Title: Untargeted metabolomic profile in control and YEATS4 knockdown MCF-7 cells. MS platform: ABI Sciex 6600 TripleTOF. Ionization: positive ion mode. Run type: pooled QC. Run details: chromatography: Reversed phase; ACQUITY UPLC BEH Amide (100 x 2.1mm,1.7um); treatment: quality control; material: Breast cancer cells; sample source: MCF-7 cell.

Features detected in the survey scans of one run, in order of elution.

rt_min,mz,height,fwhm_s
8.09,233.644,1.7e3,4
8.09,345.262,1.5e3,6
8.10,712.392,2.9e3,2
8.10,1058.094,2.9e3,3
8.10,188.146,2.2e3,3
8.10,502.023,2.2e3,15
8.11,574.321,7.2e3,2
8.11,1057.587,5.5e3,3
8.11,130.101,4.8e3,6
8.12,717.643,1.3e4,3
8.12,574.718,9.5e3,3
8.12,574.519,8.2e3,4
8.12,718.396,7.6e3,3
8.12,956.520,6.5e3,3
8.12,574.917,5.4e3,3
8.12,1057.436,5.3e3,4
8.12,957.528,4.9e3,4
8.12,988.982,4.8e3,4
8.12,484.011,1.5e3,11
8.13,1120.516,7.6e3,3
8.13,1051.733,6.6e3,3
8.13,703.376,2.3e3,2
8.15,1057.700,3.6e3,5
8.15,628.355,3.1e3,3
8.15,1057.572,2.9e3,3
8.15,628.604,1.9e3,3
8.15,469.087,1.6e3,22
8.16,340.041,8.6e3,5
8.16,1057.944,3.6e3,6
8.16,728.073,2.9e3,3
8.16,307.594,2.6e3,5
8.16,245.065,2.2e3,26
8.16,837.803,2.1e3,3
8.17,685.222,1.1e4,4
8.17,685.052,8.5e3,3
8.17,618.225,7.5e3,3
8.17,685.553,5.6e3,4
8.17,205.093,5.1e3,8
8.17,821.865,5.0e3,4
8.17,587.474,4.1e3,3
